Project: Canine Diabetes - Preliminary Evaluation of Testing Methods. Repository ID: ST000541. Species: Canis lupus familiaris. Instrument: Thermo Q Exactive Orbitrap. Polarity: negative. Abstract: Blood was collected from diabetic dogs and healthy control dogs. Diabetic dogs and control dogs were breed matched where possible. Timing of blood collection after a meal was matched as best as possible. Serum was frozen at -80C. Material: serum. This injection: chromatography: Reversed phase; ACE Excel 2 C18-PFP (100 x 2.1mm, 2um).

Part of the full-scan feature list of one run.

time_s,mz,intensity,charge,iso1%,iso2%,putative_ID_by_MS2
44,366.109,8.4e6,-,-,-,
44,177.040,7.9e6,-,-,-,
44,197.022,7.7e6,1,6,30,
44,193.035,7.0e6,1,7,-,
44,221.030,5.4e6,1,7,-,
44,159.030,4.1e6,1,4,-,
44,178.049,3.8e6,-,-,-,
44,241.029,1.9e6,-,-,-,
44,117.019,1.7e6,1,7,-,
44,155.012,1.6e6,-,-,-,
44,118.051,1.4e6,-,-,-,
44,87.008,1.3e6,-,-,-,
44,115.004,1.0e6,-,-,-,
44,229.012,9.4e5,-,-,-,
44,237.025,9.2e5,-,-,-,
44,176.033,9.1e5,-,-,-,
44,161.009,8.6e5,-,-,-,
44,147.030,8.2e5,-,-,-,
44,157.009,7.5e5,-,-,-,
44,183.007,7.3e5,-,-,-,
44,209.030,7.0e5,-,-,-,
44,207.015,6.2e5,-,-,-,
44,92.084,6.1e5,-,-,-,
44,243.025,6.1e5,-,-,-,
44,275.053,5.8e5,-,-,-,
44,157.014,5.5e5,-,-,-,
44,130.999,5.5e5,-,-,-,
44,205.035,5.3e5,-,-,-,
44,283.001,4.9e5,-,-,-,
45,223.046,4.9e7,1,8,2,
45,258.982,3.0e7,1,7,99,
45,195.051,1.6e7,1,8,2,
45,124.991,1.2e7,1,2,4,
45,80.974,1.1e7,1,1,44,
45,80.916,7.9e6,-,-,-,
45,78.918,7.5e6,-,-,-,
45,411.095,2.1e6,-,-,-,
45,383.100,1.8e6,-,-,-,
45,103.003,1.4e6,-,-,-,
45,239.042,8.1e5,-,-,-,
45,122.976,7.9e5,-,-,-,
45,251.041,6.5e5,-,-,-,
45,167.997,5.4e5,-,-,-,
45,219.014,4.9e5,-,-,-,
45,165.040,6.0e6,1,7,-,
45,292.072,1.7e6,-,-,-,
45,295.048,1.6e6,-,-,-,
45,132.995,1.4e6,-,-,-,
45,353.090,1.3e6,-,-,-,
45,195.992,1.1e6,-,-,-,
45,267.036,7.2e5,-,-,-,
45,154.898,6.3e5,-,-,-,
45,381.085,5.6e5,-,-,-,
46,323.079,6.8e6,-,-,-,
46,277.037,5.7e6,1,8,-,
46,146.046,3.8e6,1,4,-,
46,163.025,3.6e6,1,6,-,
46,239.115,3.2e6,-,-,-,
46,322.082,1.7e6,-,-,-,
46,276.040,1.4e6,-,-,-,
46,344.102,1.3e6,-,-,-,
46,257.054,7.4e5,1,25,47,
46,185.022,6.1e5,-,-,-,
46,138.971,4.8e5,-,-,-,
47,174.088,5.6e7,1,6,1,
47,210.065,1.2e7,1,6,31,
47,164.039,8.4e6,-,-,-,
47,131.083,7.8e6,1,5,-,
47,232.047,5.5e6,1,6,31,
47,199.969,3.4e6,-,-,-,
47,126.905,2.3e6,-,-,-,
47,269.051,2.0e6,-,-,-,
47,279.053,1.8e6,-,-,-,
47,254.014,1.6e6,-,-,-,
47,256.013,1.6e6,-,-,-,
47,200.015,1.3e6,-,-,-,
47,75.008,7.6e5,-,-,-,
47,290.006,7.3e5,-,-,-,
47,315.093,7.2e5,-,-,-,
47,233.011,6.3e5,-,-,-,
47,179.020,5.8e5,-,-,-,
47,286.066,5.8e5,-,-,-,
47,278.056,5.2e5,-,-,-,
47,292.003,5.2e5,-,-,-,
47,175.085,5.1e5,-,-,-,
47,135.030,4.7e7,1,4,1,
47,197.808,3.2e6,-,-,-,
47,195.811,2.7e6,-,-,-,
47,199.805,1.7e6,-,-,-,
47,146.947,1.4e6,-,-,-,
47,162.839,1.4e6,-,-,-,
47,160.842,1.3e6,-,-,-,
47,264.083,1.0e6,-,-,-,
47,377.085,8.2e5,1,16,28,
47,196.029,7.4e5,-,-,-,
47,148.944,5.0e5,-,-,-,
48,157.037,5.9e7,1,4,1,
48,193.013,9.2e6,1,5,33,
48,152.048,5.2e6,1,5,34,
48,114.031,1.2e6,-,-,-,
48,308.099,8.5e5,1,12,-,
48,158.034,7.9e5,-,-,-,
49,191.020,4.5e6,1,6,-,
49,129.019,2.6e6,1,5,-,
49,162.077,2.0e6,1,7,-,
49,152.002,1.5e6,-,-,-,
49,206.067,1.0e6,-,-,-,
49,247.032,8.7e5,-,-,-,
49,178.983,7.6e5,-,-,-,
49,97.004,5.2e5,-,-,-,
50,207.015,8.1e6,1,6,2,C6H7O8-
50,199.038,4.1e6,1,7,32,
50,207.051,1.2e6,1,10,-,C7H11O7-
50,82.954,5.7e5,-,-,-,
50,149.046,5.6e6,1,6,1,
50,200.965,3.9e6,-,-,-,
50,132.030,2.8e6,1,4,-,C4H6NO4-
50,209.067,2.7e6,1,7,-,
50,110.976,2.1e6,-,-,-,
50,180.034,2.0e6,-,-,-,
50,105.019,2.0e6,1,4,-,C3H5O4-
50,110.970,1.8e6,-,-,-,
50,228.996,1.1e6,1,7,-,C6H6NaO8-
50,282.083,8.1e5,-,-,-,
51,132.067,9.5e5,-,-,-,
51,211.028,9.4e5,-,-,-,
52,187.047,2.6e6,-,-,-,
52,220.939,1.8e6,1,6,-,
52,269.054,1.1e6,1,10,28,
52,75.008,9.7e5,-,-,-,
52,323.073,5.9e5,1,13,-,
53,276.066,1.1e6,1,11,-,
53,118.999,1.0e6,1,4,-,C3H3O5-
53,216.992,5.5e5,-,-,-,
53,173.002,5.2e5,1,7,-,
54,130.062,1.5e6,-,-,-,
54,274.104,1.5e6,1,11,-,
54,88.040,5.8e5,-,-,-,
54,181.062,5.0e5,-,-,-,
56,157.037,5.9e6,1,4,-,
56,277.042,1.4e6,1,7,-,
56,188.104,1.2e6,1,9,-,
56,223.024,1.1e6,1,4,35,C5H8ClN4O4-
56,103.003,1.1e6,1,3,-,
57,226.996,1.7e6,1,7,-,C6H8ClO7-
57,208.986,1.0e6,-,-,-,
57,182.046,5.6e5,-,-,-,
57,119.035,5.0e6,1,5,1,C4H7O4-
57,206.103,3.2e6,1,9,-,
57,250.093,2.7e6,1,10,-,
57,340.088,2.0e6,1,11,3,
57,166.018,1.9e6,1,3,4,
57,146.082,1.3e6,1,6,-,
57,281.015,1.3e6,1,10,-,
57,196.075,9.9e5,1,8,33,
57,173.009,7.2e5,-,-,-,
57,156.975,5.4e5,-,-,-,
58,173.093,2.9e6,1,8,-,
59,102.019,6.6e5,-,-,-,C3H4NO3-
61,201.136,5.8e5,1,8,-,
61,256.991,5.0e5,-,-,-,
63,144.030,1.0e6,1,5,-,C5H6NO4-
64,133.014,6.9e6,1,4,1,C4H5O5-
64,146.046,1.4e6,1,5,-,
64,163.025,6.4e5,1,6,-,C5H7O6-
65,124.991,1.9e6,1,2,5,C2H6O4S [M-H]-
65,173.057,1.4e6,1,6,-,C6H9N2O4-
66,215.015,5.3e5,-,-,-,
67,220.939,3.0e6,1,5,-,
67,174.956,1.3e6,1,4,-,
67,160.842,1.2e6,1,2,101,
68,112.986,1.7e7,1,2,-,
68,119.035,1.1e7,1,4,-,C4H7O4-
68,116.072,8.5e5,1,6,-,
72,116.035,1.7e6,1,5,-,
72,146.983,7.7e5,-,-,-,
73,89.024,2.2e8,1,3,1,
73,133.014,8.5e6,1,4,1,
73,187.042,5.4e6,1,7,1,
73,201.038,4.5e6,1,7,2,
73,87.008,2.3e6,-,-,-,
73,146.082,2.2e6,1,6,-,
73,157.012,1.6e6,1,5,-,
73,186.045,1.3e6,-,-,-,
73,201.002,1.3e6,1,7,-,C5H6NaO7-
73,263.008,9.5e5,1,10,-,
73,149.009,5.4e5,-,-,-,C4H5O6-
73,90.992,5.1e5,-,-,-,
73,96.969,4.7e5,-,-,-,
74,131.046,1.3e6,1,5,-,
76,88.988,5.8e7,-,-,-,
76,178.054,1.9e6,-,-,-,
77,187.072,4.7e6,1,8,1,C7H11N2O4-
77,72.993,5.7e5,-,-,-,
77,133.051,4.7e5,-,-,-,
78,254.982,4.3e6,1,7,4,C6H7O9S-
83,291.083,5.0e5,1,11,-,
83,133.051,7.1e5,1,6,-,
84,148.044,1.8e6,1,6,4,
87,243.062,4.8e6,1,10,2,Pseudouridine; C9H12N2O6 [M-H]-
87,333.057,1.3e6,1,14,-,
92,147.030,5.8e5,1,5,-,C5H7O5-
95,133.051,1.1e6,1,5,-,
95,272.089,7.4e6,1,10,2,
95,318.094,6.6e6,1,12,2,
95,362.084,4.3e6,1,14,3,
95,308.065,1.9e6,1,10,32,
95,370.056,1.8e6,1,12,4,
96,139.051,9.3e5,1,8,-,
96,123.056,6.1e5,1,8,-,
97,242.078,4.8e5,1,11,-,
98,129.019,1.7e6,1,5,-,C5H5O4-
98,173.987,4.8e5,-,-,-,
101,96.960,8.4e6,1,0,-,
101,116.035,6.3e5,1,4,-,
103,208.937,9.3e5,1,2,3,
103,194.927,5.4e5,-,-,-,
105,160.061,6.8e5,1,7,-,
107,83.025,9.2e5,1,4,-,
108,128.035,2.6e7,1,6,1,
108,167.021,8.0e6,1,5,1,
108,257.016,1.6e6,1,8,-,
108,196.023,7.5e5,1,5,-,C6H7NNaO5-
108,264.988,6.8e5,1,5,-,
108,240.012,4.7e5,1,8,-,
110,292.079,1.4e6,1,11,-,
111,130.051,2.4e6,1,6,-,C5H8NO3-
113,191.020,5.0e6,1,7,1,Citric acid; C6H8O7 [M-H]-
117,151.007,4.8e5,1,5,5,
120,153.067,1.3e6,1,8,-,
120,135.031,3.2e6,1,6,6,C5H3N4O-
122,117.019,1.5e6,1,5,-,C4H5O4-
122,161.009,7.1e5,1,6,-,C5H5O6-
125,139.007,3.3e6,-,-,-,
127,103.040,9.6e6,1,5,1,
127,171.027,1.2e6,1,6,-,
128,184.000,4.7e5,1,7,1,C5H2N3O5-
129,302.099,2.4e6,1,12,2,
129,256.094,1.3e6,1,12,-,
129,346.089,1.2e6,1,15,-,
129,292.070,4.9e5,1,11,31,
132,272.089,4.8e5,1,10,-,
133,130.051,2.6e6,1,5,-,
137,117.019,1.1e7,1,5,1,C4H5O4-
137,121.033,6.0e5,-,-,-,
139,103.040,2.0e7,1,5,1,C4H7O3-
139,171.027,1.1e6,1,7,-,C5H8NaO5-
139,147.030,5.4e5,1,6,-,
148,151.026,5.5e6,1,6,-,
148,241.021,6.0e5,1,7,-,
149,220.939,3.0e6,1,6,-,
150,189.040,1.7e6,1,8,-,C7H9O6-
152,233.012,5.8e6,1,9,4,C8H9O6S-
153,117.019,4.7e5,1,4,-,
174,302.099,6.6e5,1,13,-,C11H16N3O7-
174,256.094,4.8e5,1,11,-,
179,161.046,6.3e5,1,8,-,C6H9O5-
182,167.035,1.6e6,1,10,-,
202,116.983,7.2e6,1,4,1,C3HO5-
203,180.067,3.9e6,1,10,1,
203,248.054,7.8e5,1,13,-,C10H11NNaO5-
203,383.122,7.8e5,1,18,3,Tyrosine; C9H11NO3 [2M+Na-2H]-
243,188.986,1.5e7,-,-,-,C6H5O5S-
243,187.978,1.0e6,-,-,-,
243,190.982,6.8e5,1,7,-,
243,300.963,5.4e5,-,-,-,
244,117.056,7.5e5,1,5,-,C5H9O3-
245,189.990,9.6e5,-,-,-,
270,218.946,4.9e5,-,-,-,
288,306.925,1.1e6,-,-,-,
288,262.936,4.8e5,-,-,-,
313,89.991,1.2e6,-,-,-,
324,156.975,7.7e5,-,-,-,
338,220.065,8.5e5,1,9,5,
342,312.095,7.5e5,1,13,1,
346,117.056,9.3e5,1,6,-,
351,220.065,1.6e6,1,9,4,
357,153.023,4.8e5,-,-,-,C4H9O4S-
358,117.056,5.1e6,1,6,1,
366,267.073,1.9e7,1,11,1,
366,357.069,3.1e6,1,14,-,
366,335.061,1.2e6,1,17,-,
366,303.050,1.1e6,1,12,31,
366,535.154,1.1e6,-,-,-,
366,313.079,5.7e5,-,-,-,
366,135.031,4.7e5,1,2,-,
369,85.004,1.3e6,-,-,-,C2HN2O2-
374,100.004,1.6e6,1,4,-,
374,72.993,8.4e5,-,-,-,
374,372.079,4.8e5,-,-,-,
375,164.072,6.4e6,1,10,-,C9H11NO2 [M-H]-
375,220.939,1.9e6,1,6,-,
375,282.084,1.9e6,1,11,-,
375,232.059,1.2e6,1,12,-,C9H11NO2 [M-H+HCOONa]-
375,294.030,6.1e5,1,13,-,
375,218.997,6.4e6,1,8,4,C7H7O6S-
376,130.015,5.1e5,-,-,-,C4H4NO4-
382,300.084,3.9e6,1,12,-,C11H14N3O7-
382,290.055,6.4e5,1,11,31,
382,254.078,4.6e5,-,-,-,
384,210.077,1.3e6,1,10,-,
389,246.073,5.8e5,-,-,-,
390,207.077,1.7e6,1,11,-,C10H11N2O3-
390,190.051,6.9e5,1,11,-,
390,253.083,6.9e5,1,12,-,
398,218.103,3.5e6,1,11,-,
405,144.067,9.1e5,1,6,-,C6H10NO3-
406,88.004,7.5e5,-,-,-,
408,261.985,9.0e5,-,-,-,
408,218.997,1.9e6,1,9,4,C7H7O6S-
412,129.056,6.2e6,1,7,1,
412,261.134,1.8e6,1,13,2,C12H21O6-
412,175.061,1.3e6,1,7,-,
413,380.156,2.1e6,-,-,-,
413,249.063,9.1e5,-,-,-,C10H9N4O4-
418,229.119,5.1e5,-,-,-,
419,158.082,7.1e5,1,7,-,
421,188.986,1.5e6,1,6,4,C6H5O5S-
423,145.051,1.1e6,1,6,-,C6H9O4-
425,208.061,2.3e6,1,10,-,
426,158.082,1.7e6,1,9,-,
431,234.080,2.6e6,1,11,4,C9H16NO4S-
431,83.025,9.9e5,1,3,-,
434,217.017,1.6e7,1,9,4,C8H9O5S-
434,285.005,8.2e5,1,11,-,
434,157.051,6.9e5,-,-,-,C7H9O4-
434,313.057,5.1e5,-,-,-,
436,134.865,1.2e6,-,-,-,
436,132.868,1.2e6,-,-,-,
440,259.130,1.3e6,-,-,-,
440,216.981,4.7e5,-,-,-,
442,172.991,3.4e7,1,6,4,C6H6O4S [M-H]-
442,240.979,7.5e5,1,8,5,
444,211.061,1.1e6,1,10,-,
445,129.056,1.1e7,1,6,1,
445,261.134,1.1e6,1,12,1,C12H21O6-
445,175.061,9.4e5,1,7,-,
445,238.018,8.8e5,-,-,-,C10H8NO4S-
445,197.043,5.9e5,1,6,-,
446,131.071,8.3e5,1,7,-,
448,181.051,5.9e6,1,10,1,
448,249.038,4.7e5,-,-,-,
451,216.067,9.7e5,1,12,-,C12H10NO3-
451,230.997,7.0e5,-,-,-,
451,172.077,5.6e5,1,12,-,
451,262.072,4.7e5,1,14,-,
452,234.974,6.2e5,1,8,8,C7H7O5S2-
453,245.990,6.3e5,1,26,-,
454,174.956,3.6e6,-,-,-,
454,174.056,4.7e5,-,-,-,
455,222.077,5.4e5,1,13,-,
455,144.046,5.0e5,-,-,-,
456,131.071,7.2e5,-,-,-,
457,227.104,2.3e6,-,-,-,
457,259.969,1.2e6,1,9,9,
457,203.083,6.5e7,1,12,1,
457,407.172,8.3e6,1,26,-,
457,271.070,6.2e6,1,13,1,C12H12N2NaO4-
457,206.101,5.6e6,1,17,-,
457,429.154,3.3e6,1,24,-,
457,230.103,2.1e6,-,-,-,C10H16NO5-
457,410.191,1.3e6,-,-,-,
457,249.088,1.0e6,1,11,-,
457,491.125,6.4e5,-,-,-,
457,261.041,5.8e5,-,-,-,
457,274.089,5.1e5,1,21,-,
457,432.173,5.0e5,-,-,-,
458,312.072,1.2e6,1,12,-,C13H14NO8-
458,333.040,6.6e5,1,14,-,
459,238.018,1.5e6,-,-,-,
459,258.098,7.1e5,-,-,-,
461,188.035,1.5e7,1,10,1,
461,144.045,1.7e6,-,-,-,
461,256.023,9.2e5,1,10,-,
461,172.040,8.7e5,1,10,-,C10H6NO2-
461,190.051,5.3e5,1,11,-,
465,293.114,6.8e5,-,-,-,
468,200.986,1.3e6,1,6,-,C7H5O5S-
468,203.002,6.0e6,1,8,4,C7H7O5S-
468,167.038,3.6e6,1,5,4,C5H11O4S-
469,371.098,8.6e5,1,17,-,
471,131.071,1.4e6,1,6,-,C6H11O3-
471,159.066,4.8e5,1,8,-,
473,158.082,9.2e5,1,9,-,
474,229.959,1.4e6,-,-,-,C7H4NO4S2-
474,206.046,5.4e5,-,-,-,
476,261.007,2.6e6,1,11,3,
476,178.051,7.3e5,-,-,-,
477,263.104,6.6e5,1,14,-,
479,131.071,6.9e6,1,7,1,C6H11O3-
479,199.059,4.9e5,-,-,-,
482,275.023,5.5e6,1,12,3,Dihydro-ferulic acid sulfate; C10H12O7S [M-H]-
482,266.897,6.5e5,1,8,102,
482,297.005,5.9e5,1,12,-,
482,172.098,2.7e6,1,9,-,
486,215.083,6.0e6,1,13,-,
486,158.082,3.7e6,1,8,-,C7H12NO3-
486,283.070,8.1e5,-,-,-,
486,218.101,6.4e5,-,-,-,
489,215.002,1.2e6,1,8,4,
